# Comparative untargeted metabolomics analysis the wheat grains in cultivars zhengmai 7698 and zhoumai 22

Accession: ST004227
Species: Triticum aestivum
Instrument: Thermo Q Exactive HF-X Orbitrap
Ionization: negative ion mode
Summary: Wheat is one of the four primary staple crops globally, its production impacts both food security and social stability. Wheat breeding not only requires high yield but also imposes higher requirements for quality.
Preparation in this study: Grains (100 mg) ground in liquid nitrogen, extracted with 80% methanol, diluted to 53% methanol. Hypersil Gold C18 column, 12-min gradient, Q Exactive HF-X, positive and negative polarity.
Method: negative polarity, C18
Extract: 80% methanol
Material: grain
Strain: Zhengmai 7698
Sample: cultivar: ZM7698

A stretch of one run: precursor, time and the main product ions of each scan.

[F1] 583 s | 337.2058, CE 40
96.9590 Th, 45; 132.9795 Th, 7; 200.9696 Th, 5; 297.0045 Th, 4; 300.9967 Th, 7; 316.9911 Th, 5; 337.2062 Th, 100

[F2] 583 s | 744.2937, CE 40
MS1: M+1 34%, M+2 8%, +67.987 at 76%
112.9848 Th, 84; 142.9628 Th, 13; 154.1168 Th, 14; 216.1772 Th, 17; 281.2506 Th, 33; 300.9843 Th, 100; 410.7324 Th, 13; 451.7368 Th, 16

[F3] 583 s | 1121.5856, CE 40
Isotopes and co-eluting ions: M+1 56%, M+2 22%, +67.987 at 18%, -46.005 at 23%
208.9487 Th, 16; 300.9921 Th, 100; 552.2816 Th, 18; 601.9366 Th, 18

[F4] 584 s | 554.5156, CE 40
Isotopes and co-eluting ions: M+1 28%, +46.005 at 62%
143.0361 Th, 3; 225.2234 Th, 4; 254.2511 Th, 9; 255.2324 Th, 22; 267.2328 Th, 20; 280.2681 Th, 12; 296.2601 Th, 18; 298.2745 Th, 21; 300.9721 Th, 25; 301.0153 Th, 14; 310.2793 Th, 16; 361.6600 Th, 4; 554.5151 Th, 100

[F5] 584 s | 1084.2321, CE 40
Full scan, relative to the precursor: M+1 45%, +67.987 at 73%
86.8951 Th, 13; 112.9855 Th, 16; 300.9903 Th, 100; 709.5779 Th, 25

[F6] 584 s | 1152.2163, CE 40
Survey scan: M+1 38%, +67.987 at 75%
102.0452 Th, 8; 213.9100 Th, 100; 213.9359 Th, 42; 220.1975 Th, 9; 300.9702 Th, 16; 301.0108 Th, 19; 401.0541 Th, 8; 1058.7191 Th, 10

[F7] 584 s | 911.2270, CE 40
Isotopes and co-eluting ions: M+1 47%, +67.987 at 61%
66.0297 Th, 19; 113.8603 Th, 18; 300.9915 Th, 100; 410.8733 Th, 23; 710.5772 Th, 27

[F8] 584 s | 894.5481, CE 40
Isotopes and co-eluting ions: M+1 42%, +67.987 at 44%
112.9851 Th, 37; 300.9736 Th, 100; 301.0160 Th, 60; 416.7967 Th, 22; 710.0774 Th, 49

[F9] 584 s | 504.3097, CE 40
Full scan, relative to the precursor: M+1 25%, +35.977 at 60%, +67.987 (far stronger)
78.9580 Th, 14; 224.0713 Th, 8; 279.2330 Th, 100; 300.9874 Th, 18; 504.3110 Th, 52

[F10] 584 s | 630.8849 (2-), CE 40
152.9946 Th, 26; 189.9345 Th, 7; 214.5584 Th, 100; 241.0110 Th, 9; 279.2332 Th, 53; 300.9780 Th, 23; 505.6815 Th, 7; 728.0638 Th, 7

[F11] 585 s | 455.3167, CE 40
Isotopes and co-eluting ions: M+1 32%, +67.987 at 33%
109.0647 Th, 68; 112.9845 Th, 52; 114.9900 Th, 21; 180.2307 Th, 5; 180.9740 Th, 9; 182.9780 Th, 8; 217.7614 Th, 5; 248.9632 Th, 15; 250.9683 Th, 19; 300.9631 Th, 16; 301.0062 Th, 39; 301.2583 Th, 22; 411.3300 Th, 10; 429.3433 Th, 7; 455.3201 Th, 100

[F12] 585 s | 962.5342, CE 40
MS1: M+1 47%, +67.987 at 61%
112.9854 Th, 18; 119.9120 Th, 13; 195.8925 Th, 13; 300.9931 Th, 100; 430.8212 Th, 11; 710.1348 Th, 27; 844.9044 Th, 13

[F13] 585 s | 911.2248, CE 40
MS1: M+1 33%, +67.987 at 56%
77.0906 Th, 8; 300.9894 Th, 100; 353.7326 Th, 9; 712.9526 Th, 20; 761.0339 Th, 9; 906.1434 Th, 9

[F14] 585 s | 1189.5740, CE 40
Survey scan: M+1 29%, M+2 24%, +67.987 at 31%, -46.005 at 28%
300.9824 Th, 100; 320.2675 Th, 17; 400.2717 Th, 16; 710.5873 Th, 36

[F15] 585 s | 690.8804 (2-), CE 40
119.8176 Th, 5; 152.9946 Th, 7; 159.0047 Th, 6; 169.7093 Th, 6; 171.1015 Th, 7; 180.3193 Th, 5; 192.9238 Th, 5; 213.5236 Th, 100; 255.2327 Th, 34; 300.9820 Th, 27; 318.5062 Th, 6; 607.8782 Th, 6

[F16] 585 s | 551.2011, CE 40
78.9580 Th, 14; 152.9950 Th, 32; 255.2329 Th, 82; 279.2329 Th, 20; 300.9770 Th, 8; 415.2264 Th, 11; 483.2089 Th, 6; 483.2740 Th, 100

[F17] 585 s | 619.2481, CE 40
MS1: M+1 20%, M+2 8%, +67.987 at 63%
58.9834 Th, 13; 123.0125 Th, 14; 152.9958 Th, 28; 255.2358 Th, 49; 279.2351 Th, 15; 300.9755 Th, 100; 301.0172 Th, 31; 415.2292 Th, 15; 483.2767 Th, 44; 499.0291 Th, 14

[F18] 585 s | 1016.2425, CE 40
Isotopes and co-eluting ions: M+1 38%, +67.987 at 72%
111.8923 Th, 23; 130.9035 Th, 23; 288.7683 Th, 24; 300.9781 Th, 100; 423.3521 Th, 28

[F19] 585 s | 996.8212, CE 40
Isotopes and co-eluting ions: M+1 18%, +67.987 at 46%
215.0013 Th, 93; 215.0276 Th, 100; 300.9897 Th, 60; 344.3402 Th, 18

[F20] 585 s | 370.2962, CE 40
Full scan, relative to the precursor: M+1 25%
300.9742 Th, 100; 301.0067 Th, 87; 302.2223 Th, 91

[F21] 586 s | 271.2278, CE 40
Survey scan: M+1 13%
132.0600 Th, 3; 167.8569 Th, 3; 187.0009 Th, 4; 202.9948 Th, 6; 204.9903 Th, 8; 211.0013 Th, 4; 216.2463 Th, 37; 223.0004 Th, 4; 225.2224 Th, 36; 241.1206 Th, 4; 250.9963 Th, 7; 271.2281 Th, 100

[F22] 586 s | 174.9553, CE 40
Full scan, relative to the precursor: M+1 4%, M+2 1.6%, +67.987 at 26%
118.9652 Th, 29; 146.9603 Th, 100; 160.9762 Th, 5; 174.9555 Th, 16

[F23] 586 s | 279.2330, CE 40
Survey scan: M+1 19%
238.9968 Th, 1; 279.2331 Th, 100

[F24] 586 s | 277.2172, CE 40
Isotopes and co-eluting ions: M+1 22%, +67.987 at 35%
136.8800 Th, 3; 172.9077 Th, 3; 179.7798 Th, 3; 192.9910 Th, 6; 209.0039 Th, 3; 216.9916 Th, 6; 228.9907 Th, 3; 233.1947 Th, 3; 256.9876 Th, 9; 277.2171 Th, 100

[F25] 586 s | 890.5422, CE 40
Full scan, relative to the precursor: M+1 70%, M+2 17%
63.0855 Th, 18; 95.1080 Th, 19; 163.1553 Th, 22; 300.9779 Th, 100; 367.7557 Th, 21; 542.0190 Th, 22; 710.6230 Th, 44

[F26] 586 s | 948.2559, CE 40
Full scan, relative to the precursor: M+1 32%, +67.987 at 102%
70.9445 Th, 13; 82.1136 Th, 13; 91.9552 Th, 13; 180.1063 Th, 13; 188.9335 Th, 14; 233.2141 Th, 15; 300.9994 Th, 100; 503.0705 Th, 15; 621.0843 Th, 15; 709.6325 Th, 21; 709.7534 Th, 15

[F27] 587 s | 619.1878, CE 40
50.0136 Th, 15; 112.9851 Th, 15; 152.9967 Th, 35; 227.0335 Th, 23; 255.2327 Th, 65; 279.2354 Th, 34; 300.9836 Th, 97; 446.8513 Th, 12; 483.2119 Th, 16; 483.2801 Th, 100

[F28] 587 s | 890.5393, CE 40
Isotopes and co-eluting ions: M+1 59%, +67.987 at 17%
300.9817 Th, 100; 301.0225 Th, 15; 352.0558 Th, 13; 617.9152 Th, 11; 710.2136 Th, 39; 784.2850 Th, 12

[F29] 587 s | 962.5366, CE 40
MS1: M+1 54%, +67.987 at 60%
112.9856 Th, 14; 129.1600 Th, 10; 141.1299 Th, 11; 300.9857 Th, 100; 473.5222 Th, 12; 557.2653 Th, 12; 659.6970 Th, 11; 710.5703 Th, 34

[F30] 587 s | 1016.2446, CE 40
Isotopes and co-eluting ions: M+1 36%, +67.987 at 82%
82.0102 Th, 7; 167.8355 Th, 8; 214.2037 Th, 100; 228.9639 Th, 7; 257.1516 Th, 7; 300.9814 Th, 27; 405.4664 Th, 7; 504.4328 Th, 7

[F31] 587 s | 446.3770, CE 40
118.9667 Th, 4; 146.9602 Th, 45; 163.0756 Th, 56; 174.9556 Th, 100; 200.8923 Th, 3; 217.0819 Th, 27; 242.9434 Th, 53; 300.9876 Th, 6; 310.9326 Th, 5; 392.7178 Th, 3

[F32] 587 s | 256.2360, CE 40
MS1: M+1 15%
127.0714 Th, 3; 153.0275 Th, 2; 178.1846 Th, 2; 256.2362 Th, 100

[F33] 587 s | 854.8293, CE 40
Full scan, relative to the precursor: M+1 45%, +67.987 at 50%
300.9874 Th, 100; 301.0485 Th, 27; 314.8827 Th, 23; 508.2912 Th, 24; 651.3549 Th, 27; 672.2314 Th, 29; 704.7632 Th, 25; 710.2020 Th, 25

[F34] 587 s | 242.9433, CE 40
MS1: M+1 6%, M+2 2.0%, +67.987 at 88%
118.9652 Th, 13; 146.9603 Th, 72; 160.9763 Th, 3; 174.9554 Th, 100

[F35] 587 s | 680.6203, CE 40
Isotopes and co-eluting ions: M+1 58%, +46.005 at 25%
93.0765 Th, 3; 223.2076 Th, 8; 253.2204 Th, 6; 300.9671 Th, 8; 301.0089 Th, 15; 337.3477 Th, 36; 370.4289 Th, 3; 378.3847 Th, 4; 383.3540 Th, 18; 438.3982 Th, 4; 680.6206 Th, 100

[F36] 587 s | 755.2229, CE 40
78.9579 Th, 66; 152.9951 Th, 67; 205.9169 Th, 12; 255.2348 Th, 24; 279.2325 Th, 100; 295.2327 Th, 19; 300.9929 Th, 27; 394.2700 Th, 12; 483.2795 Th, 24; 525.1831 Th, 16

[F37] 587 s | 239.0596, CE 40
74.9902 Th, 5; 91.0210 Th, 7; 102.9557 Th, 48; 112.9858 Th, 4; 149.0103 Th, 3; 223.0280 Th, 100; 239.0632 Th, 3

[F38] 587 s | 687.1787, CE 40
67.0749 Th, 7; 112.9851 Th, 8; 152.9963 Th, 14; 214.0960 Th, 22; 214.1216 Th, 100; 255.2332 Th, 51; 279.2360 Th, 20; 288.8317 Th, 7; 300.9958 Th, 33; 310.9542 Th, 8; 415.2291 Th, 8; 483.2734 Th, 49; 585.4241 Th, 7; 623.0099 Th, 7

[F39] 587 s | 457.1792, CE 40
82.9251 Th, 8; 108.8580 Th, 7; 109.0656 Th, 28; 112.9844 Th, 78; 122.9810 Th, 9; 150.9604 Th, 8; 177.9483 Th, 7; 180.9745 Th, 11; 253.2178 Th, 71; 301.0010 Th, 54; 303.2733 Th, 14; 321.2050 Th, 100

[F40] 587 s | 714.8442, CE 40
60.9107 Th, 4; 78.9586 Th, 16; 152.9950 Th, 24; 213.7492 Th, 77; 255.2328 Th, 100; 279.2326 Th, 69; 300.9918 Th, 22; 308.7533 Th, 4; 352.6995 Th, 5

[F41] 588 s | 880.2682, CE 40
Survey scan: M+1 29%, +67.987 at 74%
102.0376 Th, 21; 159.0927 Th, 23; 211.9584 Th, 20; 300.9777 Th, 100

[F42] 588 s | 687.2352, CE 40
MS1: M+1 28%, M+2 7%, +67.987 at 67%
62.0492 Th, 15; 84.9674 Th, 17; 118.1366 Th, 14; 152.9964 Th, 32; 166.0622 Th, 15; 255.2332 Th, 100; 279.2370 Th, 29; 300.9680 Th, 52; 301.0114 Th, 68; 483.2738 Th, 95; 643.9104 Th, 17

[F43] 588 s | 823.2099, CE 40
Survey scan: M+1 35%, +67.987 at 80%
90.0463 Th, 21; 294.8762 Th, 21; 300.9719 Th, 100; 301.0154 Th, 53; 599.8447 Th, 26; 711.2333 Th, 48

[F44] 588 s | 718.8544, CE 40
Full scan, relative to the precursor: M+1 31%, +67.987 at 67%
74.0119 Th, 36; 114.0184 Th, 33; 159.0697 Th, 37; 169.1519 Th, 37; 193.0245 Th, 31; 300.9687 Th, 84; 301.0100 Th, 100; 580.0461 Th, 37

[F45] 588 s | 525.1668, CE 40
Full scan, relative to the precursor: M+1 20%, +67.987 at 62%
68.0589 Th, 7; 82.9762 Th, 7; 112.9845 Th, 100; 140.1809 Th, 7; 180.9745 Th, 11; 250.9636 Th, 7; 253.2170 Th, 51; 300.9651 Th, 13; 301.0069 Th, 49; 321.2036 Th, 60; 389.1960 Th, 8

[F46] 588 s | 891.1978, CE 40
213.9617 Th, 100; 237.0014 Th, 6; 282.1550 Th, 6; 300.9669 Th, 11; 301.0087 Th, 16; 515.0443 Th, 7; 626.9396 Th, 7

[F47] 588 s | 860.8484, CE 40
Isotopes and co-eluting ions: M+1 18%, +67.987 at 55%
78.9582 Th, 19; 214.8666 Th, 100; 214.8925 Th, 39; 234.0923 Th, 11; 300.9757 Th, 29; 346.2029 Th, 13

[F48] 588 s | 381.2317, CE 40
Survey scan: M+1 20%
79.9570 Th, 3; 96.9589 Th, 40; 122.9755 Th, 2; 146.9617 Th, 2; 174.9564 Th, 2; 255.2373 Th, 2; 300.9628 Th, 2; 301.0042 Th, 5; 313.2771 Th, 2; 335.3317 Th, 8; 340.9868 Th, 1; 381.2314 Th, 100

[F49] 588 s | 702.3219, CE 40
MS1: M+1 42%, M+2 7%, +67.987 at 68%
96.1325 Th, 19; 110.1277 Th, 19; 112.9855 Th, 93; 199.9266 Th, 23; 297.7010 Th, 24; 300.9801 Th, 100

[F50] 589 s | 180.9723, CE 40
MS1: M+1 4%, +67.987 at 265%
112.9845 Th, 100

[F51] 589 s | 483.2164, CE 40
78.9578 Th, 12; 152.9949 Th, 32; 227.0322 Th, 4; 255.2328 Th, 100
